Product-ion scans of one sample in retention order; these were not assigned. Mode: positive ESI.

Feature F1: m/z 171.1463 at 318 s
over 30%: 72.043, 171.146, 89.069, 83.084 | 5 to 30%: 55.054, 111.079, 109.099, 93.068, 125.094, 148.975, 130.964, 107.083 | up to 5%: 100.110, 89.938, 69.069, 107.948, 81.068

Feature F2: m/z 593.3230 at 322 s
over 30%: 344.167, 593.322, 343.159, 285.154 | 5 to 30%: 211.120, 468.239, 136.074, 164.068, 469.245, 212.127, 225.135, 271.138, 270.131 | up to 5%: 83.084, 283.138, 269.123, 180.099, 343.199

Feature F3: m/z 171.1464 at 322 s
over 30%: 72.043, 171.146, 89.069 | 5 to 30%: 55.054, 83.084, 111.078, 148.975, 89.939, 109.099, 130.964 | up to 5%: 100.110, 69.069, 107.083, 125.094, 97.063, 71.928, 93.068, 93.984

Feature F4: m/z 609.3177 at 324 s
over 30%: 180.099, 303.165 | 5 to 30%: 124.074, 484.236, 164.068, 120.079, 138.089 | up to 5%: 287.134, 136.073, 591.307, 136.109, 317.143

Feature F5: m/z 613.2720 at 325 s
over 30%: 462.259, 126.020, 480.269, 498.280, 337.246 | 5 to 30%: 209.129, 319.236, 516.289, 227.139, 157.099, 208.060, 159.114, 199.145, 105.068, 213.160, 107.084, 185.129, 95.084, 119.083, 145.099, 81.068, 227.175

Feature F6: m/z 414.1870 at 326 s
over 30%: 151.073, 126.020 | 5 to 30%: 191.103, 123.078, 289.175, 95.084, 69.069, 264.121, 276.120, 271.164 | up to 5%: 81.068, 414.186, 177.088, 67.053

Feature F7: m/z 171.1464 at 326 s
over 30%: 72.043, 171.146, 89.069 | 5 to 30%: 55.054, 83.084, 111.079, 148.974, 93.068, 113.057 | up to 5%: 100.111, 121.093

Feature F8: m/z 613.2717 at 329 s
over 30%: 462.259, 126.020, 480.269, 498.279, 337.246 | 5 to 30%: 209.129, 319.236, 516.289, 227.139, 208.060, 199.145, 159.114, 157.098, 107.084, 105.068, 145.099, 119.084, 213.160, 185.129, 131.083, 81.068, 227.174

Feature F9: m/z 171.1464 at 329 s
over 30%: 72.043, 171.146, 89.069 | 5 to 30%: 83.084, 55.053, 111.078, 148.974, 89.938, 100.110 | up to 5%: 93.068, 130.964

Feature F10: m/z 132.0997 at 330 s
over 30%: 86.095 | 5 to 30%: 88.003, 89.000, 69.069, 97.008 | up to 5%: 98.005

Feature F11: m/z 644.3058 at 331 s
over 30%: 180.099, 162.089, 148.073, 206.077, 644.308 | 5 to 30%: 519.223, 166.083, 138.089, 83.084, 126.089, 120.079, 108.079, 124.074, 110.094, 181.102, 122.094, 134.094, 626.298, 55.053, 224.088, 208.092, 164.103

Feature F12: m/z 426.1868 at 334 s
over 30%: 165.088 | 5 to 30%: 301.174, 426.186, 203.103, 137.094, 149.093, 283.164, 126.020, 189.087, 208.060, 93.068, 205.119, 55.053, 273.179, 109.099, 107.083, 119.083, 177.088, 67.053 | up to 5%: 81.069, 97.099, 125.094

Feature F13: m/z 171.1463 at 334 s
over 30%: 171.146, 72.043, 89.069, 83.084 | 5 to 30%: 55.054, 148.974, 111.079, 89.938 | up to 5%: 100.110, 130.964, 125.094

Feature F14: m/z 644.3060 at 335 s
over 30%: 162.089, 180.099, 206.078, 644.305, 519.224 | 5 to 30%: 148.073, 166.083, 120.079, 138.089, 501.216 | up to 5%: 83.084, 181.102, 626.297, 132.078, 126.089, 188.068, 124.074, 308.107, 216.098, 134.094, 55.054, 303.165

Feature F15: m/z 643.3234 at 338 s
over 30%: 180.099 | 5 to 30%: 162.088, 303.165, 206.078, 138.089, 120.078, 308.107, 400.215, 305.180, 124.073, 216.099, 166.083 | up to 5%: 126.090, 121.087, 83.084, 435.204, 262.100, 290.098, 55.053

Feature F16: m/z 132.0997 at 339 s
over 30%: 86.095 | 5 to 30%: 88.003, 89.000, 97.008, 69.069 | up to 5%: 98.005

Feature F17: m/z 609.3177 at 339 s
over 30%: 166.083, 148.073, 168.099, 291.165, 150.089, 293.181, 108.079 | 5 to 30%: 106.063, 180.099, 107.047, 163.036, 275.169, 126.089, 273.154, 83.084 | up to 5%: 359.152, 591.308, 457.154, 257.075, 151.036, 164.068, 343.157

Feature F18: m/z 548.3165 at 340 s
over 30%: 397.302, 415.313, 468.359, 379.292 | 5 to 30%: 109.099, 81.068, 95.084, 159.114, 145.098, 107.084, 119.083, 93.068, 121.099, 105.068, 173.129, 143.083, 67.053, 433.325, 171.113, 133.098, 127.109, 197.129

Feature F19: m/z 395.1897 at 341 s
over 30%: 395.189, 271.115, 272.124, 226.119 | 5 to 30%: 124.074, 212.103, 198.088, 120.079, 107.047, 254.112, 301.064, 91.977, 81.069, 165.015, 67.053, 143.061, 63.899

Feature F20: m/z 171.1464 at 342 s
over 30%: 72.043, 171.146, 89.069, 83.084 | 5 to 30%: 55.053, 148.974, 111.078, 130.964, 93.068 | up to 5%: 100.110, 108.104, 150.925

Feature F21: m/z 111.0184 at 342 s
over 30%: 88.003, 97.008 | 5 to 30%: 70.064 | up to 5%: 55.054, 93.068, 78.998, 100.009

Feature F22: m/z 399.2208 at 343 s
over 30%: 168.099, 108.079, 107.047, 274.139, 293.181, 399.220 | 5 to 30%: 214.119, 150.089, 275.169, 55.054, 83.084, 126.089, 273.126, 167.091 | up to 5%: 339.201, 256.128, 122.095, 272.122, 79.053, 381.210, 105.068, 180.098

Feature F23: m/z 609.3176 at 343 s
over 30%: 180.099, 305.144, 166.083, 168.099 | 5 to 30%: 148.073, 287.134, 107.048, 293.180, 150.088, 291.165, 305.178, 108.079, 466.225, 301.149, 138.089, 245.124, 151.036, 181.102, 478.297, 529.082, 173.104 | up to 5%: 52.056

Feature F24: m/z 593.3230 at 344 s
over 30%: 344.166, 593.322, 343.159, 285.154 | 5 to 30%: 468.241, 211.119, 164.068, 136.073, 225.134, 271.139, 212.127, 469.249, 270.131, 283.138, 180.098 | up to 5%: 269.124, 83.084, 121.086, 55.054, 120.079

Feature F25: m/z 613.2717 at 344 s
over 30%: 462.259, 126.020, 480.269, 498.279, 337.246 | 5 to 30%: 209.129, 319.237, 516.289, 227.139, 208.060, 199.145, 119.083, 159.114, 213.160, 157.098, 81.068, 145.099, 107.084, 105.068, 95.084, 227.175, 171.114

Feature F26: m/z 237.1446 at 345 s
over 30%: 179.104, 137.094, 159.114 | 5 to 30%: 123.078, 177.124, 135.114, 119.083, 161.094, 95.084, 237.145, 101.058, 144.090, 86.095 | up to 5%: 131.083, 95.854

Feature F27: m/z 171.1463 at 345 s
over 30%: 171.146, 72.043, 89.069 | 5 to 30%: 55.054, 83.084, 111.079 | up to 5%: 89.938, 107.083, 148.975

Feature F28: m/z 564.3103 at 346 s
over 30%: 413.297, 431.308 | 5 to 30%: 95.084, 145.099, 119.083, 105.068, 107.084, 121.099, 159.114, 81.068, 93.068, 133.099, 147.114, 173.129, 131.083, 109.099, 123.078, 199.144, 91.053, 395.288, 157.098, 227.176

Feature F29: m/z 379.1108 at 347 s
over 30%: 165.015, 285.070 | 5 to 30%: 183.025, 379.110, 107.047, 273.071, 153.015, 147.041, 279.226 | up to 5%: 141.016, 79.053

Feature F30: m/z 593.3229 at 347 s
over 30%: 344.166, 593.322, 343.159, 285.154 | 5 to 30%: 211.119, 164.068, 225.134, 136.073, 212.127, 271.139, 468.241, 469.248, 270.131, 180.099 | up to 5%: 283.139, 55.054, 269.123, 121.086

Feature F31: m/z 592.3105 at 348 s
over 30%: 343.158, 344.162, 592.311 | 5 to 30%: 164.068, 136.073, 467.229, 180.099, 225.133, 466.224, 211.119 | up to 5%: 299.134, 283.140, 269.124, 238.141, 192.991, 185.159

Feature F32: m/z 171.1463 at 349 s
over 30%: 72.043, 171.146, 89.069 | 5 to 30%: 83.084, 55.053, 125.094, 111.078 | up to 5%: 130.964, 107.084, 69.069, 93.068, 89.938, 91.021

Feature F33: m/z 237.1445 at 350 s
over 30%: 179.104, 137.094, 159.114 | 5 to 30%: 177.124, 123.078, 161.093, 135.115, 119.084, 107.084, 95.084, 109.099, 67.053, 237.144, 144.091 | up to 5%: 229.895, 140.861, 148.108, 235.116, 136.085, 62.951

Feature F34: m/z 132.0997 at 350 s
over 30%: 86.095 | 5 to 30%: 88.003, 89.000, 97.008, 69.069, 98.006 | up to 5%: 115.962

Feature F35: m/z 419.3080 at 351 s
over 30%: 71.084, 149.021, 85.100, 57.069 | 5 to 30%: 295.138, 130.063, 166.083, 404.196, 200.957, 391.420

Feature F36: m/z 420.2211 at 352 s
over 30%: 295.139, 166.083, 130.063 | 5 to 30%: 71.084, 291.165, 180.099, 149.021, 57.069, 85.100, 280.116, 235.119, 303.165, 124.073 | up to 5%: 222.111, 106.063, 109.063, 109.100

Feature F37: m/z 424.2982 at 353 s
over 30%: 371.251, 353.241, 424.298 | 5 to 30%: 335.231, 159.114, 185.129, 133.099, 119.083, 81.069, 95.084, 169.098, 157.098, 211.145, 93.068, 105.068, 277.189, 107.084, 143.083, 69.069, 209.128, 131.084, 229.155

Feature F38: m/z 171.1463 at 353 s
over 30%: 171.146, 89.069, 72.043, 83.084 | 5 to 30%: 55.053, 100.110, 111.079 | up to 5%: 130.964

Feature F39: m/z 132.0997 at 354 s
over 30%: 86.095 | 5 to 30%: 88.003, 89.000, 97.008, 98.005, 69.069 | up to 5%: 115.962, 132.100

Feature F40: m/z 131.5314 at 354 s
over 30%: 86.095, 88.003 | 5 to 30%: 97.008, 115.962, 69.069

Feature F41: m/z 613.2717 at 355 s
over 30%: 462.259, 126.020, 480.269, 498.279, 337.246 | 5 to 30%: 209.129, 319.236, 516.289, 157.098, 227.139, 199.144, 159.114, 185.129, 208.060, 107.084, 119.083, 81.068, 145.099, 213.160, 105.068, 95.084, 171.114

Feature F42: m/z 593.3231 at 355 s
over 30%: 344.166, 593.322, 343.159, 285.155 | 5 to 30%: 164.068, 211.119, 225.135, 468.240, 271.140, 136.073, 212.127, 283.139, 469.248, 270.131, 180.099 | up to 5%: 121.087

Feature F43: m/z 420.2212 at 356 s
over 30%: 295.139, 166.083, 130.063 | 5 to 30%: 71.084, 291.164, 149.021, 180.099, 57.069, 235.118, 85.100, 303.165, 280.115 | up to 5%: 136.073, 106.063, 97.063, 164.068

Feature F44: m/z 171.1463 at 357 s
over 30%: 72.043, 171.146, 89.069 | 5 to 30%: 83.084, 55.053, 111.078 | up to 5%: 100.110, 148.975, 158.844, 69.069, 107.873

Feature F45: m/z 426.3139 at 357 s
over 30%: 355.256, 373.267 | 5 to 30%: 107.084, 119.084, 95.084, 81.068, 133.099, 105.068, 93.068, 145.099, 159.114, 165.088, 131.083, 147.114, 213.160, 199.145, 55.053, 157.098, 91.052, 337.247, 79.053, 135.115

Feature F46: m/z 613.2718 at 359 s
over 30%: 462.259, 126.020, 480.269, 498.279, 337.246 | 5 to 30%: 209.129, 319.236, 227.139, 516.290, 208.060, 199.144, 159.114, 157.098, 145.099, 213.159, 105.068, 95.084, 133.099, 107.083, 183.114, 81.068, 119.083

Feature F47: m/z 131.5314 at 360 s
over 30%: 86.095 | 5 to 30%: 88.003, 97.008, 69.069 | up to 5%: 115.962

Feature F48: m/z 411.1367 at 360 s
over 30%: 107.047 | 5 to 30%: 193.046, 299.085, 179.030, 287.086, 141.052, 181.047, 153.052, 305.097, 271.091, 79.053, 165.051 | up to 5%: 317.096, 167.030, 119.047, 375.113

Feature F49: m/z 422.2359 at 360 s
over 30%: 130.063 | 5 to 30%: 168.099, 293.180, 180.099, 108.079 | up to 5%: 369.234, 83.084

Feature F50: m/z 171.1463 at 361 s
over 30%: 72.043, 171.146, 89.069 | 5 to 30%: 83.084, 55.053, 130.964 | up to 5%: 80.925, 78.885

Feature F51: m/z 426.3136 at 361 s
over 30%: 355.256, 373.266 | 5 to 30%: 107.084, 119.083, 93.068, 95.084, 81.068, 133.099, 165.088, 159.114, 145.098, 105.068, 109.099, 199.145, 147.114, 67.053, 213.159, 247.165, 121.099, 227.175, 79.053, 171.114

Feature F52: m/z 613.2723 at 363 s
over 30%: 462.258, 126.020, 480.269, 498.279, 337.246 | 5 to 30%: 209.129, 319.236, 516.289, 227.139, 159.114, 208.060, 199.144, 157.098, 107.084, 145.099, 105.068, 81.068, 213.159, 119.084, 95.084, 227.175, 185.129

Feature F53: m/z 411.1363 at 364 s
over 30%: 107.047 | 5 to 30%: 299.086, 193.046, 287.086, 179.031, 153.051, 141.052, 317.096, 305.096 | up to 5%: 79.053, 181.046, 119.047, 271.091, 375.117, 247.093, 167.031, 95.047

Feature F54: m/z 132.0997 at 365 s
over 30%: 86.095 | 5 to 30%: 88.003, 89.000, 97.008, 98.006, 69.069 | up to 5%: 115.962, 117.957, 132.100

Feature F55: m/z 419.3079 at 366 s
over 30%: 71.084, 149.021, 57.069, 85.100 | 5 to 30%: 127.146, 121.027

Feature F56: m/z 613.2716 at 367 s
over 30%: 462.258, 126.020, 480.269, 498.279, 337.246 | 5 to 30%: 209.129, 319.236, 516.289, 227.139, 159.114, 208.060, 157.098, 199.144, 119.084, 105.068, 213.160, 107.083, 185.129, 145.098, 81.068, 95.084, 227.175

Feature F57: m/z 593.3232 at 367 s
over 30%: 180.099, 303.165, 344.166, 593.323 | 5 to 30%: 124.074, 343.158, 285.154, 468.240, 164.068, 136.073, 138.089, 211.119 | up to 5%: 225.134, 271.139, 212.126, 120.079, 270.132, 121.087

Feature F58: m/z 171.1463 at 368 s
over 30%: 72.043, 171.146, 89.069, 83.084 | 5 to 30%: 55.053 | up to 5%: 100.110

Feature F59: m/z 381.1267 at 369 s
over 30%: 107.047, 287.086, 181.046 | 5 to 30%: 139.037, 163.036, 275.087 | up to 5%: 193.046, 169.046

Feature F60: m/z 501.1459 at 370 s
over 30%: 107.047, 464.274, 126.020 | 5 to 30%: 465.277, 407.104, 177.015, 395.105, 195.025, 313.066, 165.015, 81.068, 95.084, 109.026, 93.068, 107.084, 79.053, 121.099, 105.068, 109.099, 119.083, 133.098, 159.114

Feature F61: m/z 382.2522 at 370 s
over 30%: 319.184, 165.088, 107.047, 301.174 | 5 to 30%: 108.051, 288.090, 181.047, 283.165, 203.103, 139.037, 182.051, 149.093, 287.087, 105.068, 137.094, 55.054, 163.036, 134.104, 189.086, 113.939, 94.875, 175.866

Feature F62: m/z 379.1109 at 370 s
over 30%: 165.015, 285.070, 273.071 | 5 to 30%: 183.026, 107.047, 147.042, 153.015, 137.058, 141.016 | up to 5%: 358.156, 154.859, 133.098

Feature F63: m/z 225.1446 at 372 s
over 30%: 225.145 | 5 to 30%: 117.978, 93.068, 57.069, 94.072, 161.967, 166.055 | up to 5%: 116.970, 210.122, 109.063, 195.098, 114.954, 95.084, 83.084, 81.068, 122.066, 79.053, 92.056, 165.052, 66.983

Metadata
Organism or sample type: Mus musculus
Acquired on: Q Exactive
Study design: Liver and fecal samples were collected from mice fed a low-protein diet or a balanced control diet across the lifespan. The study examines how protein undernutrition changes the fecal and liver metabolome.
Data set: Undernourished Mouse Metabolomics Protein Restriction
